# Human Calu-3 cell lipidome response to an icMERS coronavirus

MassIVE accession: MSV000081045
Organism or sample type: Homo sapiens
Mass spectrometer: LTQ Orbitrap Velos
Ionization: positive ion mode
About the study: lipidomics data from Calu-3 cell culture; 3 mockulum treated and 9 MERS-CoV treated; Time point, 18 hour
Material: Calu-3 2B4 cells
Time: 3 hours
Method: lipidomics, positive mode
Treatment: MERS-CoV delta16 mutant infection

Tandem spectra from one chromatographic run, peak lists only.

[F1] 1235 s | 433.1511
- 215.1176[7]
- 223.0344[4]
- 244.9818[6]
- 271.2111[6]
- 279.0844[19]
- 321.0342[17]
- 335.1749[48]
- 377.0999[100]
- 416.3699[2]

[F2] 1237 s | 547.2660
- 220.9551[35]
- 462.1852[14]
- 485.0852[17]
- 487.3832[21]
- 489.3496[21]
- 490.3300[28]
- 491.2014[96]
- 528.4055[44]
- 529.3852[100]
- 530.4359[52]

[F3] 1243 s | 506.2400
- 264.2780[3]
- 265.1906[2]
- 365.3710[7]
- 433.1481[5]
- 446.3158[5]
- 487.4254[3]
- 489.1760[100]

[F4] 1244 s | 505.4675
- 264.2286[100]
- 444.3398[8]
- 445.4203[22]
- 446.3443[36]
- 447.4704[9]
- 448.9201[9]
- 462.3751[7]
- 469.3961[9]
- 487.4336[52]
- 488.4655[74]

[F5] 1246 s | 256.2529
- 129.0348[3]
- 150.0640[3]
- 164.0903[2]
- 171.0646[3]
- 200.1501[3]
- 219.2545[7]
- 220.1765[20]
- 221.1677[51]
- 238.1799[35]
- 239.1698[100]

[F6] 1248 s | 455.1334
- 325.2526[7]
- 367.2474[6]
- 375.4098[9]
- 381.4472[10]
- 395.3028[22]
- 419.3516[9]
- 436.3635[11]
- 437.4098[77]
- 438.3803[11]
- 446.9560[100]

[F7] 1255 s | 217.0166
- 95.0284[9]
- 129.0114[7]
- 155.0900[39]
- 156.1606[5]
- 157.0832[100]
- 157.9393[6]
- 173.0447[32]
- 175.1622[13]
- 175.9314[18]
- 199.0670[59]

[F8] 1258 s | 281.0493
- 142.0645[4]
- 156.1816[4]
- 165.1654[4]
- 170.1130[4]
- 184.2112[4]
- 245.2164[37]
- 246.2179[20]
- 262.2798[3]
- 263.2358[100]
- 264.2537[41]

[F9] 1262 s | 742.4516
- 380.2357[34]
- 504.5928[44]
- 640.3555[35]
- 655.5176[48]
- 657.6415[53]
- 682.7988[59]
- 683.5449[72]
- 684.5083[47]
- 724.4746[100]
- 725.5345[59]

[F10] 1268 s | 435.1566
- 183.9900[9]
- 228.9457[9]
- 323.1006[8]
- 337.2212[12]
- 375.3153[5]
- 377.1491[11]
- 378.1455[39]
- 379.1160[100]
- 417.4788[29]
- 418.4766[6]

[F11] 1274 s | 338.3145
- 172.0288[21]
- 226.0035[21]
- 240.0476[41]
- 268.1781[24]
- 278.1838[23]
- 282.2671[30]
- 296.2534[24]
- 303.3796[19]
- 320.2887[100]
- 321.2944[78]

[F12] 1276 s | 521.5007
- 184.0097[4]
- 242.1579[14]
- 245.1433[6]
- 263.1684[14]
- 280.1892[100]
- 461.3585[4]
- 485.3051[3]
- 486.3149[4]
- 503.3215[8]
- 504.3808[14]

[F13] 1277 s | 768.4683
- 465.3585[26]
- 488.4281[51]
- 489.4179[56]
- 627.6769[54]
- 670.6887[69]
- 683.5825[24]
- 707.4108[32]
- 709.5237[100]
- 750.4743[42]
- 751.5204[41]

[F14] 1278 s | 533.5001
- 93.0685[6]
- 104.1066[39]
- 132.0825[7]
- 146.9806[11]
- 182.8812[6]
- 316.7084[6]
- 418.7869[8]
- 473.2603[21]
- 474.2653[100]
- 506.0285[7]

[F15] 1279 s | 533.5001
- 179.1910[3]
- 254.2094[62]
- 263.2848[11]
- 280.2449[100]
- 393.3928[4]
- 473.3480[7]
- 474.3864[8]
- 515.5455[12]
- 516.5140[10]
- 525.0461[4]

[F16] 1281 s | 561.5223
- 245.3008[5]
- 246.2010[9]
- 247.2003[5]
- 263.2060[8]
- 264.2366[15]
- 265.2345[7]
- 280.2651[51]
- 281.2497[100]
- 282.2637[48]
- 543.4921[3]

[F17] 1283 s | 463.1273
- 161.0357[20]
- 163.0514[31]
- 165.0669[7]
- 177.0670[21]
- 179.0461[12]
- 193.0619[51]
- 211.0724[8]
- 257.0330[100]
- 405.3328[6]
- 419.2441[12]

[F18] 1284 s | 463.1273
- 177.0816[4]
- 243.0075[4]
- 256.9518[100]
- 297.0646[5]
- 405.3826[6]
- 407.2269[5]
- 419.2130[13]
- 444.3920[4]
- 445.3358[20]
- 446.1507[7]

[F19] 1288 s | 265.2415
- 81.0181[8]
- 95.0538[9]
- 109.0407[8]
- 110.0099[8]
- 123.0242[8]
- 124.0184[8]
- 150.0557[9]
- 164.0980[10]
- 246.1945[100]
- 247.1992[39]

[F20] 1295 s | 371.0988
- 116.9678[8]
- 149.0445[7]
- 195.0357[44]
- 266.9984[98]
- 268.9775[4]
- 281.0505[13]
- 285.0090[96]
- 299.0605[6]
- 339.0377[5]
- 355.0689[100]

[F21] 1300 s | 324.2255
- 226.1981[11]
- 264.3205[14]
- 265.2534[18]
- 266.2683[14]
- 268.2451[16]
- 282.3147[23]
- 288.2860[15]
- 296.2999[12]
- 306.2379[100]
- 307.2072[46]

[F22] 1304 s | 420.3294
- 171.0748[63]
- 266.2664[70]
- 403.3152[100]

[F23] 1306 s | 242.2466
- 88.1100[29]
- 102.0850[19]
- 128.0575[13]
- 182.1079[30]
- 186.0942[11]
- 196.0455[13]
- 207.2284[18]
- 214.1980[13]
- 224.1951[100]
- 225.1214[87]

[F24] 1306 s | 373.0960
- 266.9987[7]
- 267.9992[7]
- 268.9953[34]
- 283.0484[3]
- 283.2625[82]
- 284.2658[16]
- 285.0091[8]
- 286.0106[5]
- 287.0063[33]
- 357.0670[100]

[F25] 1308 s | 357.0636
- 266.9984[24]
- 267.9985[31]
- 268.9954[59]
- 270.9746[2]
- 285.0090[23]
- 286.0094[32]
- 287.0063[63]
- 340.0388[2]
- 341.0355[3]
- 357.0668[100]

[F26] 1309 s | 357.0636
- 266.9698[30]
- 267.9647[22]
- 268.9609[100]
- 271.0045[5]
- 285.0667[5]
- 286.0956[6]
- 286.9779[16]
- 339.2492[7]
- 340.1421[4]
- 341.0228[8]

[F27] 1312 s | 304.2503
- 131.0792[3]
- 163.0946[3]
- 177.0950[3]
- 189.1621[5]
- 203.2336[8]
- 245.2093[2]
- 269.2494[20]
- 286.3152[7]
- 287.2802[100]
- 304.2490[6]

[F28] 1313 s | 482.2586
- 104.1066[59]
- 167.9795[34]
- 184.0730[8]
- 421.2080[90]
- 439.2185[3]
- 482.2608[100]

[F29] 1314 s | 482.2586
- 104.0095[10]
- 167.8664[10]
- 421.2251[100]
- 422.2111[5]
- 464.4811[3]
- 465.4408[4]

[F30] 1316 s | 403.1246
- 121.0999[4]
- 207.8229[4]
- 239.0029[4]
- 283.2623[100]
- 284.2661[22]
- 300.2249[4]
- 318.2110[4]
- 342.1776[11]
- 343.1786[28]
- 387.1633[4]

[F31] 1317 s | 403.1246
- 171.0761[45]
- 283.2287[100]
- 284.3043[29]
- 329.1200[27]
- 342.3689[19]
- 343.3181[61]
- 347.2239[13]
- 361.3708[11]
- 384.3938[19]
- 385.2969[65]

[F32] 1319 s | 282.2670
- 149.1179[2]
- 166.1557[3]
- 185.1356[3]
- 222.2372[4]
- 245.2589[3]
- 246.2460[43]
- 247.2353[21]
- 263.3076[5]
- 264.2354[100]
- 265.2345[47]

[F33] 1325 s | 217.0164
- 118.9975[37]
- 133.0034[100]
- 147.0507[98]
- 155.0806[23]
- 157.0433[32]
- 161.0682[63]
- 173.1194[27]
- 175.0441[36]
- 189.1823[13]
- 199.1210[32]

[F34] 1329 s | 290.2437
- 165.1307[10]
- 169.1913[20]
- 194.0386[9]
- 205.1918[11]
- 227.1593[10]
- 230.2099[12]
- 248.1111[16]
- 258.2754[9]
- 272.2249[59]
- 273.0777[100]

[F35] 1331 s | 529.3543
- 121.9851[28]
- 408.3383[100]
- 470.3037[2]
- 511.4532[3]
- 520.7403[4]

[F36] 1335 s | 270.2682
- 150.1115[3]
- 157.0802[3]
- 164.0571[3]
- 185.1176[3]
- 214.1546[3]
- 233.2075[7]
- 234.1933[21]
- 235.1967[53]
- 252.2419[33]
- 253.2102[100]

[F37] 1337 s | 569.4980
- 465.3251[79]
- 483.4596[100]
- 484.3711[21]
- 509.3325[40]
- 511.4042[24]
- 533.5702[16]
- 551.3450[58]
- 552.4982[47]
- 553.5100[21]
- 561.1662[17]

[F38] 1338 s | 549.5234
- 264.2322[20]
- 268.2877[25]
- 269.2260[35]
- 270.2560[22]
- 280.2437[61]
- 281.2538[100]
- 282.2486[64]
- 462.4045[13]
- 531.4475[29]
- 532.3935[14]

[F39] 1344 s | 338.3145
- 226.0882[15]
- 240.0807[16]
- 242.0065[16]
- 254.2794[27]
- 278.2840[18]
- 282.2378[13]
- 296.3580[40]
- 320.3417[100]
- 321.3130[66]
- 329.7049[13]

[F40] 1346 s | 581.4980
- 302.2616[20]
- 314.0069[17]
- 497.3374[19]
- 507.2230[15]
- 521.4397[30]
- 522.6393[26]
- 524.2498[23]
- 525.1819[38]
- 563.4263[100]
- 564.2773[64]

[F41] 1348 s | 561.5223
- 246.2814[5]
- 264.2852[11]
- 265.2948[7]
- 280.2412[48]
- 281.2519[100]
- 282.2773[47]
- 461.4178[7]
- 501.4889[6]
- 543.5702[19]
- 544.6020[15]

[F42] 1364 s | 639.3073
- 337.0232[5]
- 338.0265[5]
- 393.0856[6]
- 394.0889[11]
- 395.0904[9]
- 526.1821[18]
- 527.1843[38]
- 582.2447[24]
- 583.2469[100]
- 639.3104[11]

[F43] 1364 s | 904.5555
- 266.9876[6]
- 277.9058[3]
- 337.0244[13]
- 393.0841[29]
- 469.1248[8]
- 525.1782[60]
- 581.2411[100]
- 584.1899[3]
- 637.3086[6]
- 892.3413[3]

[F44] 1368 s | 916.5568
- 147.1166[4]
- 239.0462[3]
- 337.0230[17]
- 393.0854[27]
- 469.1152[11]
- 525.1783[52]
- 581.2412[100]
- 637.3036[8]

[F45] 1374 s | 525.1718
- 141.0699[35]
- 159.0805[12]
- 169.0760[12]
- 227.0468[27]
- 239.0467[74]
- 283.1093[11]
- 337.0239[34]
- 413.0551[33]
- 469.1171[100]
- 470.1208[21]

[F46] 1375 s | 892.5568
- 256.2629[12]
- 393.0855[6]
- 525.1783[22]
- 581.2413[100]
- 637.3035[30]

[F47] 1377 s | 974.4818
- 497.3595[4]
- 505.4084[4]
- 637.4128[100]
- 654.3358[11]
- 656.2684[5]
- 657.0317[4]
- 659.5086[11]
- 660.4824[7]
- 869.5632[6]
- 935.9691[4]

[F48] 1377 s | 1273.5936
- 337.0213[5]
- 393.0848[6]
- 525.1744[27]
- 581.2414[100]
- 637.3044[26]
- 645.4074[4]
- 711.4914[4]
- 777.1871[4]
- 891.6048[4]
- 938.5623[4]

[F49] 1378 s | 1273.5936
- 469.1581[3]
- 525.2584[14]
- 581.3180[41]
- 637.3889[100]

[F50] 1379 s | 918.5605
- 337.0226[24]
- 338.0266[11]
- 393.0846[29]
- 394.0886[24]
- 525.1773[30]
- 526.1817[50]
- 527.1839[35]
- 581.2411[43]
- 582.2440[100]
- 583.2465[87]

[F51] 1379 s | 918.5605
- 280.2711[4]
- 281.2578[4]
- 582.3484[3]
- 583.4279[3]
- 637.4617[33]
- 638.4306[94]
- 639.3709[100]

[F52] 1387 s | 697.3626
- 393.0862[3]
- 525.1786[21]
- 581.2409[100]
- 599.4990[4]
- 637.3029[33]
- 659.2866[9]

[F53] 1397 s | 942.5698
- 147.1165[3]
- 239.0464[2]
- 337.0226[17]
- 393.0850[27]
- 469.1153[8]
- 525.1778[52]
- 581.2408[100]
- 637.3017[8]

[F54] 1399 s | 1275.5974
- 469.1903[3]
- 525.1890[12]
- 526.1954[14]
- 527.1769[4]
- 581.2633[28]
- 582.2889[39]
- 583.2720[20]
- 637.3304[58]
- 638.3217[100]
- 639.3158[61]

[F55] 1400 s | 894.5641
- 256.2628[16]
- 257.2662[13]
- 493.1108[27]
- 581.2409[39]
- 582.2439[100]
- 583.2466[95]
- 637.3033[18]
- 638.3068[68]
- 639.3098[88]
- 659.2850[23]

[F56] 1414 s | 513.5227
- 128.9526[4]
- 131.9887[3]
- 176.0131[3]
- 211.9464[3]
- 256.2625[58]
- 257.2660[100]
- 258.2695[45]
- 366.3835[4]
- 472.1900[3]
- 500.1001[3]

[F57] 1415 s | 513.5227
- 256.2189[52]
- 257.2227[100]
- 258.1967[56]

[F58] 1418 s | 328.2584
- 255.2605[6]
- 266.2531[4]
- 267.2223[69]
- 268.2141[14]
- 282.2885[11]
- 299.3586[5]
- 300.2321[5]
- 309.3493[12]
- 310.2816[100]
- 311.2349[17]

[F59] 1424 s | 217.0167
- 115.1244[9]
- 147.0590[13]
- 155.0743[46]
- 157.1127[100]
- 161.0535[16]
- 173.0828[75]
- 174.1288[9]
- 175.0382[22]
- 175.8894[10]
- 199.0491[71]

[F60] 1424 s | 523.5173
- 104.1065[39]
- 184.0728[100]
- 506.3586[22]

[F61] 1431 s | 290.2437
- 135.0775[10]
- 149.1695[10]
- 175.1883[7]
- 177.1933[12]
- 191.1440[7]
- 192.0816[12]
- 206.2537[8]
- 271.2641[27]
- 272.1902[100]
- 273.1242[32]

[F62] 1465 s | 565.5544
- 248.2102[2]
- 266.2340[3]
- 282.2835[51]
- 283.2823[100]
- 284.2651[50]

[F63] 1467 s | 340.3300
- 267.2165[45]
- 280.3227[23]
- 281.1970[18]
- 285.3026[16]
- 291.3401[12]
- 296.2596[11]
- 298.2992[22]
- 312.3786[55]
- 322.2549[100]
- 323.3250[23]

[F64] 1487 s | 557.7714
- 411.3585[35]
- 417.0425[54]
- 483.2816[20]
- 497.2968[37]
- 498.3107[29]
- 499.3969[13]
- 501.2125[15]
- 539.4845[72]
- 540.4752[100]
- 541.4438[35]

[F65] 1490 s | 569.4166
- 288.2558[100]
- 381.3761[5]
- 428.2235[9]
- 428.8746[10]
- 481.3323[4]
- 495.2553[4]
- 509.2875[12]
- 534.3630[5]
- 551.3593[22]
- 552.3050[9]

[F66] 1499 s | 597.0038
- 245.2252[13]
- 263.2359[32]
- 280.2625[22]
- 282.2779[44]
- 314.7347[23]
- 315.2331[92]
- 315.7347[13]
- 348.1814[30]
- 349.2075[25]
- 350.2026[100]

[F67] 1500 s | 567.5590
- 112.8710[4]
- 170.0322[4]
- 176.9910[4]
- 184.0717[5]
- 250.9839[11]
- 256.1028[4]
- 285.8916[6]
- 344.1990[5]
- 457.1501[100]
- 482.6814[4]

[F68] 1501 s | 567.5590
- 250.9138[15]
- 282.2706[19]
- 283.2272[49]
- 284.2342[100]
- 285.2354[54]
- 286.2961[14]
- 426.6713[12]
- 457.1596[64]
- 507.4437[24]
- 549.4400[61]

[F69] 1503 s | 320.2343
- 151.1994[12]
- 182.1737[9]
- 207.9851[9]
- 222.1943[12]
- 250.2328[15]
- 257.2130[10]
- 264.2591[27]
- 285.3036[21]
- 302.3381[70]
- 303.3596[100]

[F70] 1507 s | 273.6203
- 106.1317[38]
- 108.0025[30]
- 116.9457[28]
- 196.1109[100]
- 255.1735[55]

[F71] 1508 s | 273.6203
- 191.2410[15]
- 203.1821[14]
- 213.2009[20]
- 217.0178[24]
- 218.1996[14]
- 231.2316[14]
- 237.1987[17]
- 255.2238[80]
- 256.2104[79]
- 257.2195[100]

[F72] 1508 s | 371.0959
- 106.0857[7]
- 116.9677[12]
- 195.0356[53]
- 266.9984[79]
- 281.0500[12]
- 285.0089[80]
- 310.3095[100]
- 335.2019[9]
- 354.3358[17]
- 355.0687[54]

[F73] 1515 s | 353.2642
- 108.9962[21]
- 123.0133[16]
- 151.1306[55]
- 165.0897[16]
- 193.1142[22]
- 233.1765[14]
- 247.2393[13]
- 265.1583[19]
- 293.1570[14]
- 335.3165[100]

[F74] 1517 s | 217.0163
- 147.1479[8]
- 155.1102[47]
- 157.0259[95]
- 161.1641[11]
- 173.0420[60]
- 175.1156[25]
- 176.0288[11]
- 198.2468[10]
- 199.0832[100]
- 200.1010[7]

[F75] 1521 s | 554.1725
- 271.2714[8]
- 272.3090[5]
- 282.3440[8]
- 283.2761[16]
- 284.2370[12]
- 285.3332[4]
- 369.4220[5]
- 535.4980[5]
- 536.3932[29]
- 537.4553[100]

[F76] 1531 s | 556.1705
- 313.2165[20]
- 373.1594[15]
- 414.7129[9]
- 496.5438[12]
- 501.1749[13]
- 513.4161[25]
- 537.3997[17]
- 538.4839[100]
- 539.4857[45]
- 547.2200[15]

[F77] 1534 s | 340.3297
- 209.1198[10]
- 266.3066[29]
- 280.1875[10]
- 281.2574[9]
- 284.1022[12]
- 298.1659[29]
- 312.3271[20]
- 322.2243[100]
- 323.2505[34]
- 325.0342[10]

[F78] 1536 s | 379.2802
- 229.0819[13]
- 319.2863[14]
- 320.3547[35]
- 321.3003[8]
- 325.3544[11]
- 343.4154[10]
- 344.3372[8]
- 351.2487[10]
- 361.3416[100]
- 362.3396[8]

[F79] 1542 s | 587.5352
- 306.3478[7]
- 392.3587[8]
- 527.5421[14]
- 528.3536[9]
- 530.3878[20]
- 531.3069[100]
- 532.3727[26]
- 545.4914[7]
- 569.4608[23]
- 570.3948[20]

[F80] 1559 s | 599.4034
- 94.0369[2]
- 163.1113[3]
- 214.8492[2]
- 219.1513[2]
- 219.1738[92]
- 220.1771[100]
- 221.1802[37]
- 263.9251[2]
- 295.2990[3]
- 360.2976[2]

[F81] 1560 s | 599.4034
- 203.1801[4]
- 219.1350[87]
- 220.1366[100]
- 221.1098[43]
- 525.4108[3]
- 526.3455[8]
- 539.5837[3]
- 541.4320[3]
- 581.6826[19]
- 582.4376[28]

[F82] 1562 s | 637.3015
- 184.0729[4]
- 337.0229[6]
- 353.1873[3]
- 393.0855[15]
- 469.1158[4]
- 525.1778[39]
- 581.2407[100]
- 637.2996[11]

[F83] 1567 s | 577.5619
- 265.2831[13]
- 270.2186[13]
- 282.2151[24]
- 291.2714[13]
- 296.2461[100]
- 308.2950[82]
- 517.4490[21]
- 559.5337[44]
- 560.5043[32]
- 568.8658[12]

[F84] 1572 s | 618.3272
- 128.9528[65]
- 298.7602[23]
- 314.2427[54]
- 327.2248[31]
- 336.1851[94]
- 361.7744[24]
- 474.2989[45]
- 533.3663[26]
- 615.6891[25]
- 618.3234[100]

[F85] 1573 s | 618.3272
- 314.3342[21]
- 336.1606[50]
- 533.3922[100]
- 534.2864[17]
- 558.4482[35]
- 560.2497[38]
- 575.3223[27]
- 599.8167[31]
- 600.5884[88]
- 601.5516[34]

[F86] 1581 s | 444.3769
- 176.9147[36]
- 304.2740[5]
- 311.3170[100]
- 341.1056[5]
- 365.3117[7]
- 370.3810[5]
- 384.1762[10]
- 426.3728[30]
- 427.3188[24]
- 428.1383[22]

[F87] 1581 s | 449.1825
- 117.0096[2]
- 243.0176[3]
- 260.9739[2]
- 294.3148[100]
- 295.3180[27]
- 393.0672[3]

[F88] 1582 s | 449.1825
- 146.9137[7]
- 164.9448[3]
- 212.9088[2]
- 242.9470[90]
- 294.2861[100]
- 295.2859[33]
- 389.2473[2]
- 393.0303[17]
- 417.1414[23]
- 431.2966[5]

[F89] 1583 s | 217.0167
- 111.0724[8]
- 114.0532[6]
- 133.1091[7]
- 155.0036[64]
- 157.0341[100]
- 158.0247[12]
- 173.1098[62]
- 175.1291[24]
- 175.9955[24]
- 199.0617[85]

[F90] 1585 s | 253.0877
- 59.0450[38]
- 138.1210[11]
- 192.9854[34]
- 195.0054[84]
- 196.0816[20]
- 207.2401[8]
- 210.9790[42]
- 217.2168[18]
- 235.1759[100]
- 236.2378[20]

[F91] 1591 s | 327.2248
- 88.0989[13]
- 133.0545[6]
- 250.9811[42]
- 253.2218[6]
- 255.2334[11]
- 267.0460[14]
- 282.3431[6]
- 291.3631[6]
- 309.3191[100]
- 310.2878[14]

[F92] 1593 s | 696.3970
- 171.0724[41]
- 199.0793[14]
- 227.1654[100]
- 377.2404[23]
- 422.3441[15]
- 463.4177[12]
- 638.5323[19]
- 640.4064[11]
- 678.4765[45]
- 679.5146[20]

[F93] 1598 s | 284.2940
- 136.0357[3]
- 150.0545[3]
- 164.0954[3]
- 199.1252[3]
- 228.1547[2]
- 247.1933[5]
- 248.1942[26]
- 249.1842[51]
- 266.1679[50]
- 267.1922[100]

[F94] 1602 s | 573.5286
- 304.3182[46]
- 426.4377[48]
- 489.2936[44]
- 491.2555[24]
- 513.3137[26]
- 514.5712[20]
- 515.4686[57]
- 531.2561[29]
- 555.4563[100]
- 556.5063[91]

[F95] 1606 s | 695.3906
- 353.1871[15]
- 449.2396[2]
- 525.2104[3]
- 581.2768[36]
- 637.3394[100]
- 695.3949[12]

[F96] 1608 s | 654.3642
- 510.3358[4]
- 511.3694[6]
- 569.4503[4]
- 580.4861[2]
- 593.3325[7]
- 594.3926[5]
- 596.4576[5]
- 619.6021[2]
- 636.6049[16]
- 637.4451[100]

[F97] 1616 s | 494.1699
- 409.1567[10]
- 432.2892[5]
- 434.4170[14]
- 435.4493[9]
- 436.4172[10]
- 451.3196[5]
- 458.5299[5]
- 475.4167[93]
- 476.4223[100]
- 477.4798[13]

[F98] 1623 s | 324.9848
- 212.1066[1]
- 309.9615[1]
- 324.9860[100]

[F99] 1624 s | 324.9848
- 109.0419[6]
- 123.0588[15]
- 137.0673[12]
- 191.1154[7]
- 193.0893[7]
- 212.1006[15]
- 265.1731[14]
- 306.3067[18]
- 307.2805[100]
- 308.3571[8]

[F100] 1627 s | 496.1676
- 184.0868[11]
- 411.1413[8]
- 414.3174[7]
- 436.4322[9]
- 438.3883[14]
- 439.3905[8]
- 440.4456[8]
- 477.4272[32]
- 478.4549[100]
- 479.4772[38]

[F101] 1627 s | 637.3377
- 165.0309[13]
- 229.0984[3]
- 239.0829[2]
- 241.0622[7]
- 297.1244[12]
- 353.1870[100]
- 393.0861[3]
- 525.2187[25]
- 581.2806[100]
- 637.3416[100]

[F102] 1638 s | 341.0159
- 128.9530[1]
- 324.9858[20]
- 326.9646[1]
- 341.0168[100]

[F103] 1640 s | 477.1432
- 96.9587[25]
- 128.9529[82]
- 141.1359[28]
- 194.1151[100]
- 224.7457[26]
- 224.9798[37]
- 299.0237[39]
- 304.9356[31]
- 340.9447[25]
- 418.3751[57]

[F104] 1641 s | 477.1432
- 194.0838[13]
- 319.3591[8]
- 417.2745[34]
- 418.4238[11]
- 419.3166[18]
- 421.2928[9]
- 441.4139[7]
- 458.3974[11]
- 459.3885[100]
- 460.3863[27]

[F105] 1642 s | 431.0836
- 160.9803[4]
- 311.2899[6]
- 319.0781[2]
- 320.9120[2]
- 341.0428[17]
- 342.0453[20]
- 343.0165[100]
- 361.0125[9]
- 375.1520[5]

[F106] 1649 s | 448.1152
- 128.9528[4]
- 147.1167[18]
- 149.0447[6]
- 177.0305[7]
- 259.0122[36]
- 260.0162[7]
- 294.3147[100]
- 343.0153[7]
- 344.0151[18]
- 362.0252[10]

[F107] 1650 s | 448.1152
- 294.3232[11]
- 344.0812[4]
- 391.2926[2]
- 392.1982[6]
- 430.3922[4]
- 431.2287[10]
- 432.1237[100]

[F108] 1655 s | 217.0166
- 111.0486[9]
- 128.9490[7]
- 155.1561[48]
- 157.0196[100]
- 157.9503[10]
- 173.0103[57]
- 175.1216[16]
- 176.0081[36]
- 189.1358[7]
- 199.0291[67]

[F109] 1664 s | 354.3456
- 103.0904[100]
- 175.0523[60]
- 194.1459[4]
- 267.0728[12]
- 280.2034[5]
- 285.1492[6]
- 294.1934[9]
- 324.3179[6]
- 336.2894[67]
- 337.1734[44]

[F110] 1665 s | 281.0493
- 95.0475[4]
- 151.1577[3]
- 165.1783[6]
- 179.1538[4]
- 184.2164[4]
- 245.2220[39]
- 246.2141[23]
- 262.2799[17]
- 263.2471[100]
- 264.2303[49]

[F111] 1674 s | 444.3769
- 100.1114[11]
- 128.9532[15]
- 223.9107[9]
- 274.9096[13]
- 300.3243[20]
- 311.2927[29]
- 325.3079[14]
- 341.0170[100]
- 357.0103[33]
- 359.0273[47]

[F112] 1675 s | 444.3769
- 300.3646[54]
- 325.4015[20]
- 341.1890[64]
- 359.1082[24]
- 383.6965[20]
- 384.4099[15]
- 385.4648[20]
- 426.4218[100]
- 427.3404[47]
- 429.1180[33]

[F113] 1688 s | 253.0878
- 59.0894[47]
- 151.1357[10]
- 193.0811[41]
- 195.0668[95]
- 196.1352[28]
- 207.2087[9]
- 211.0289[41]
- 217.2066[9]
- 235.1075[100]
- 236.2482[23]

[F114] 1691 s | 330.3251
- 99.0255[28]
- 135.9922[21]
- 197.8454[19]
- 210.7584[21]
- 223.7974[23]
- 229.1726[21]
- 253.0661[23]
- 303.1960[25]
- 312.3173[44]
- 313.2999[100]

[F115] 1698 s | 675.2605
- 407.1987[100]
- 408.1680[11]

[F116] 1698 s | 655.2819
- 330.1001[3]
- 331.0923[4]
- 410.0660[3]
- 411.0619[5]
- 542.1596[9]
- 543.1570[32]
- 598.2214[16]
- 599.2197[100]
- 655.2836[75]

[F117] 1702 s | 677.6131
- 94.8678[6]
- 128.9537[10]
- 184.0721[11]
- 311.2942[12]
- 407.1402[38]
- 408.1432[56]
- 409.1395[100]
- 410.1382[11]
- 467.8887[5]
- 493.3271[5]

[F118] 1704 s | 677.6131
- 350.2726[100]
- 350.8831[3]
- 407.1508[7]
- 408.2731[12]
- 409.1459[25]
- 410.0840[5]
- 617.4125[3]
- 659.5176[6]
